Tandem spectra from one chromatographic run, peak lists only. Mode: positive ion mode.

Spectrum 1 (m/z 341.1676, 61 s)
135.0413;6
199.1043;6
236.0889;100
264.1191;5
265.1516;6
266.0987;23
280.1152;13
281.1223;40
309.1404;36
341.1675;92

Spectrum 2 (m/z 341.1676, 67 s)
135.0413;5
169.0707;6
180.0628;4
236.0887;100
266.0992;22
280.1145;15
281.1223;45
309.1408;18
341.1678;86

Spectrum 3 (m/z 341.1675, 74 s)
236.0889;100
266.0993;15
280.1139;14
281.1223;42
282.1295;4
309.1404;7
341.1675;64

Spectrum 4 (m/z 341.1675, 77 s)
135.0413;4
180.0624;5
236.0889;100
264.1201;5
266.0991;15
280.1145;13
281.1226;46
341.1674;49

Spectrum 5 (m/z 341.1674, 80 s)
135.0411;4
169.0704;3
180.0627;5
236.0887;100
264.1199;5
266.0992;14
280.1145;12
281.1224;48
282.1310;6
341.1677;45

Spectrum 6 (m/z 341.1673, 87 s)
135.0413;4
180.0622;5
236.0888;100
264.1199;7
266.0992;12
280.1147;13
281.1223;47
282.1306;4
341.1677;49

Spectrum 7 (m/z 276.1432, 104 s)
87.0438;7
88.0392;53
98.0963;18
144.1015;30
174.0760;4
230.1382;100

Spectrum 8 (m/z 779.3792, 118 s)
84.0811;5
98.0963;100
100.1119;4
144.1015;4
180.0399;4
239.2312;5
397.1664;6
407.2517;4
461.1448;4
509.2195;17
604.2811;4
779.3698;21

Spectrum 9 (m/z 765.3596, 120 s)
67.0544;4
70.0655;4
82.0654;5
84.0808;100
95.0491;4
242.0734;3
271.1227;22
350.1266;4
354.1237;15
379.1553;11
380.1395;20
397.1672;24
491.2082;15
509.2157;19
590.2767;4
607.3495;3
635.3011;4
765.3602;81

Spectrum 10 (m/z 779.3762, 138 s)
84.0809;4
98.0962;100
397.1662;10
509.2202;17
779.3788;20

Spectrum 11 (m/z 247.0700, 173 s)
83.0491;31
129.0099;5
172.9997;8
191.0101;100
229.0622;29
247.0727;51

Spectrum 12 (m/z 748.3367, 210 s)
78.9611;6
113.0595;7
135.0421;9
135.0520;6
164.0688;7
264.0837;15
264.8383;6
276.0932;8
280.8689;6
284.8402;6
333.1543;12
334.1369;28
377.1772;8
467.2924;7
507.2403;9
656.3395;7
733.8604;7
748.3362;100

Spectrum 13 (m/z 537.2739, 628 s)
90.9765;4
282.2784;10
401.2993;100
469.2864;10
537.2734;31

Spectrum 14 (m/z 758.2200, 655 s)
73.0469;29
91.0572;62
114.0732;11
149.0445;23
167.0551;54
221.0840;11
225.0426;25
239.0946;30
281.0504;13
285.0084;12
299.0607;100
344.9757;9
355.0691;16
359.0273;36
415.0342;10
429.0873;7
503.1054;5
758.2272;7

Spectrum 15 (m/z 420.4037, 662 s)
106.1170;6
124.1119;7
321.1580;100

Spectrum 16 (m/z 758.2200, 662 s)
73.0469;46
91.0572;47
149.0445;32
167.0551;52
221.0838;12
225.0426;27
239.0945;31
281.0500;14
283.0294;6
285.0088;11
299.0606;100
344.9756;10
355.0694;14
359.0277;32
415.0360;10
429.0887;8
503.1066;6
758.2198;9

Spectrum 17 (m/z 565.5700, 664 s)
281.2945;27
282.2784;100
299.3051;16
309.3252;24
310.3091;95
327.3361;16
565.5648;74

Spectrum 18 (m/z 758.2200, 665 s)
73.0469;43
91.0572;45
149.0445;30
167.0551;49
221.0839;10
225.0427;25
239.0944;29
281.0499;15
283.0295;5
285.0091;12
299.0606;100
344.9756;13
355.0693;12
359.0278;31
415.0358;9
429.0869;6
503.1059;7
758.2177;9

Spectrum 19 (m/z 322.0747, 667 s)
281.0498;11
283.0293;12
299.0607;100
322.0768;4

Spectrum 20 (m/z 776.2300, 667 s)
73.0469;58
91.0572;84
114.0731;10
149.0442;18
167.0551;28
223.0634;39
225.0421;24
268.9785;9
281.0491;12
285.0090;60
297.0812;22
299.0608;85
355.0695;89
359.0278;40
371.1006;100
429.0883;23
445.1197;51
503.1080;17

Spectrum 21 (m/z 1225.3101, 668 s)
73.0470;38
91.0572;100
114.0731;17
167.0555;27
285.0077;25
286.0089;12
287.0052;14
299.0593;22
300.0616;18
301.0585;23
355.0690;20
356.0701;21
357.0691;22
359.0288;13
360.0292;12
361.0274;16
371.0987;13
373.0992;15

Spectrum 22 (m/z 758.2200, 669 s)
73.0469;24
91.0572;58
114.0732;10
149.0446;22
167.0551;55
221.0842;11
225.0427;23
239.0945;29
281.0503;15
285.0089;8
299.0607;100
344.9763;11
355.0687;12
359.0282;29
415.0352;11
429.0873;7
503.1050;6
758.2225;6

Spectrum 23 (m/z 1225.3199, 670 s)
73.0469;41
91.0572;100
114.0731;19
167.0553;22
225.0425;13
285.0091;16
286.0084;12
287.0073;12
299.0594;24
300.0607;19
301.0586;17
355.0690;26
356.0702;15
357.0680;25
359.0279;17
361.0272;14
372.1021;12
373.0976;17

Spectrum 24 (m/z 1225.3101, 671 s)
73.0469;40
91.0572;100
114.0735;16
167.0550;17
225.0429;13
285.0069;16
287.0064;14
299.0606;26
301.0585;17
355.0707;20
356.0690;18
357.0679;30
358.0692;14
359.0290;13
360.0295;11
361.0260;15
371.1024;12
373.0996;16

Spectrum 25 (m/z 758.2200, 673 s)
73.0470;23
91.0573;60
114.0731;12
149.0446;25
167.0553;49
190.0710;3
221.0841;5
225.0419;20
239.0944;30
281.0504;15
285.0091;12
299.0606;100
344.9763;12
355.0698;14
359.0284;36
415.0393;9
429.0878;5
758.2161;5

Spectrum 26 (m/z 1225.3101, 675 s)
73.0469;28
91.0571;100
93.0539;8
114.0731;9
149.0448;7
167.0548;20
225.0423;7
285.0084;26
287.0068;10
299.0599;27
300.0603;19
301.0586;9
356.0689;22
357.0682;21
359.0260;17
360.0314;7
361.0253;6
372.1028;10

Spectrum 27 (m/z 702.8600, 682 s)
90.9765;53
158.9639;50
226.9510;100
227.2006;9
362.9254;10
430.9124;30

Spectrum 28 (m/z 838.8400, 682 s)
90.9765;40
158.9639;70
226.9512;100
294.9380;4
362.9254;15
430.9149;4

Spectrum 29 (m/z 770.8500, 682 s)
90.9765;44
158.9638;57
226.9511;100
362.9264;12
430.9129;9
498.9017;8

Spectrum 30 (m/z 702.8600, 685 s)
90.9765;59
158.9638;62
226.9286;4
226.9511;100
227.2008;8
362.9262;8
430.9124;33

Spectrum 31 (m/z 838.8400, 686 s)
90.9764;48
158.9638;62
226.9512;100
362.9238;14
430.9152;5

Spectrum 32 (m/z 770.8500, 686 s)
90.9765;57
158.9638;57
226.9511;100
362.9257;11
430.9137;9
498.9016;11

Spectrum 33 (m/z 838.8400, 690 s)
90.9765;52
158.9638;64
226.9512;100
362.9250;14
430.9140;7

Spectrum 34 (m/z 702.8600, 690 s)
90.9765;58
158.9637;61
226.9511;100
227.2002;10
362.9278;11
430.9130;27
498.9003;3
566.8865;6

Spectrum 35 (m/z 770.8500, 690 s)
90.9764;55
158.9638;63
226.9512;100
362.9261;12
430.9135;10
498.8999;9

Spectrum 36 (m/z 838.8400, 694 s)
90.9765;45
158.9637;71
226.9511;100
294.9383;3
362.9254;15
430.9123;7

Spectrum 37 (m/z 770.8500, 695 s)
90.9765;61
158.9638;55
226.9512;100
362.9237;10
430.9131;10
498.9007;8

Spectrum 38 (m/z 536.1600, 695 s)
73.0469;9
91.0573;19
149.0447;18
167.0552;36
221.0843;3
223.0635;5
225.0427;6
239.0946;8
281.0501;14
283.0299;6
299.0608;100
344.9753;10
359.0280;7
415.0365;8
503.1057;8
519.1379;14
536.1645;34

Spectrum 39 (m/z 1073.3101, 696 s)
73.0469;27
91.0572;100
114.0732;10
149.0454;12
167.0550;19
225.0419;19
285.0092;38
286.0101;12
299.0611;35
300.0619;15
355.0689;51
356.0686;23
359.0285;25
360.0315;11
371.1013;38
372.1016;15
429.0887;13
445.1210;6

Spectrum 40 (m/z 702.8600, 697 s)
90.9764;57
158.9638;57
226.9510;100
227.2008;7
362.9247;9
430.9128;26
566.8893;4

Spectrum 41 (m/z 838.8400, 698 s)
90.9765;55
158.9638;61
226.9512;100
294.9369;5
362.9276;16
430.9144;7

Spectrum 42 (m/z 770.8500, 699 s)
90.9765;61
158.9637;63
226.9511;100
362.9252;11
430.9133;10
498.9035;10

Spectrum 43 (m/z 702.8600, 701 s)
90.9765;60
158.9638;62
226.9513;100
227.2000;7
362.9257;8
430.9131;25
566.8865;4

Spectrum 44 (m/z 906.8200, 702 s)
90.9764;58
158.9639;75
226.9510;100
226.9722;4
294.9395;4
362.9260;16
414.1476;3
802.1861;3
891.3536;3

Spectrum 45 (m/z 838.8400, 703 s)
90.9765;48
158.9637;58
226.9510;100
294.9372;4
362.9257;14
430.9142;6
566.8868;4

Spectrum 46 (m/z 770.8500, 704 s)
90.9765;57
158.9638;64
226.9511;100
362.9260;13
430.9128;10
498.8963;11

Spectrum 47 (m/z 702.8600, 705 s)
90.9765;58
158.9639;64
226.9511;100
227.2007;5
362.9253;9
430.9126;30

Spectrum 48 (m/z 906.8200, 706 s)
90.9765;52
158.9638;56
226.9513;100
362.9244;15
430.9114;7

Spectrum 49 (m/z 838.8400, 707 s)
90.9765;39
158.9638;59
226.9512;100
362.9250;12
430.9138;5

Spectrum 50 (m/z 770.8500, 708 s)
90.9765;60
158.9638;58
226.9512;100
362.9264;13
430.9098;8
498.8991;10

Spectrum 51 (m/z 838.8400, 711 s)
90.9765;43
158.9639;61
226.9511;100
362.9252;16
430.9144;8
566.8885;5

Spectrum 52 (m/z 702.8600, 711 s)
90.9765;57
158.9638;65
226.9511;100
227.2000;7
362.9250;10
430.9131;26

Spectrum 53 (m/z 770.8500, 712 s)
90.9765;53
158.9639;62
226.9513;100
362.9245;11
430.9134;10
498.9000;8

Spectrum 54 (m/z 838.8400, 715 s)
90.9765;44
158.9639;54
226.9513;100
294.9387;4
362.9263;14
430.9134;7
566.8886;4

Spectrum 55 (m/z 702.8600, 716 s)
90.9766;53
158.9640;56
226.9514;100
227.2013;5
362.9265;8
430.9125;29
566.8892;4

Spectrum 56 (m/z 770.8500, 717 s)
90.9766;51
158.9639;58
226.9513;100
362.9259;10
430.9144;9
498.8968;10

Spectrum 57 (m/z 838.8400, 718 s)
90.9765;49
158.9640;65
226.9512;100
294.9366;4
362.9267;16
430.9148;8
566.8887;5

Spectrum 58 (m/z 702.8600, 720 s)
90.9766;54
158.9639;56
226.9514;100
227.2011;7
362.9262;9
430.9131;28
498.8996;4

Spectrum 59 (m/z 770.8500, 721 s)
90.9766;57
158.9639;61
226.9513;100
362.9261;13
430.9123;11
498.9009;10

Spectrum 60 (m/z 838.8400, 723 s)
90.9765;39
158.9639;66
226.9513;100
294.9387;6
362.9264;14
430.9136;7

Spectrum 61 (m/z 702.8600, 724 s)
90.9765;66
158.9640;65
226.9512;100
227.2011;6
362.9270;10
430.9135;26

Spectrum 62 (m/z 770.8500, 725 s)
90.9765;52
158.9639;59
226.9513;100
362.9262;9
430.9138;9
498.8974;8

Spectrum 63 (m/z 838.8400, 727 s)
90.9765;45
158.9640;62
226.9512;100
362.9261;12
430.9128;5
566.8873;5

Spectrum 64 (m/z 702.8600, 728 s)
90.9765;61
158.9639;60
226.9513;100
362.9264;8
430.9135;27

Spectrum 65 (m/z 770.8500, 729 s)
90.9765;58
158.9639;63
226.9513;100
362.9275;11
430.9147;9
498.8990;8
566.8900;4

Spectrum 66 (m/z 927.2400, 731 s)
73.0470;37
91.0572;100
114.0734;20
169.0524;17
285.0095;10
286.0094;12
287.0068;21
299.0621;12
301.0591;12
356.0710;9
357.0686;30
358.0666;17
371.1005;19
372.1021;27
373.0972;37
374.0996;35
447.1204;18
448.1164;18

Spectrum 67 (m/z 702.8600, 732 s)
90.9766;65
158.9640;60
226.9514;100
227.2007;5
362.9265;10
430.9131;31
498.9004;4
566.8886;5

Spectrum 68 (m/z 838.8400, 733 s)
90.9765;45
158.9639;59
226.9512;100
294.9372;5
362.9267;17
430.9141;5
566.8877;4

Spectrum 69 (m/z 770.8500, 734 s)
90.9766;59
158.9639;59
226.9513;100
362.9258;13
430.9133;12
498.8968;7

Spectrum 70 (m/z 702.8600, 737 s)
90.9765;52
158.9640;61
226.9513;100
227.2008;5
294.9391;4
362.9245;8
430.9131;28
498.8979;4
566.8875;4

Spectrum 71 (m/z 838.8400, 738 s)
90.9765;46
158.9639;63
226.9513;100
362.9265;15
430.9129;7
566.8876;4

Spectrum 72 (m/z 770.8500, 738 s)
90.9765;48
158.9640;60
226.9513;100
362.9261;12
430.9131;9
498.9023;10

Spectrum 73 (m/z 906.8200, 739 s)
90.9765;45
158.9640;66
226.9288;4
226.9512;100
362.9257;17
430.9145;7

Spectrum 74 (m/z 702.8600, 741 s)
90.9765;58
158.9639;62
226.9512;100
227.2006;4
362.9260;11
430.9127;28
498.9000;4

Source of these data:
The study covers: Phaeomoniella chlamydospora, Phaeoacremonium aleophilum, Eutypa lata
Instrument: Q Exactive
Sample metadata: material: fungal culture extract
Project: Fungal Siderophores
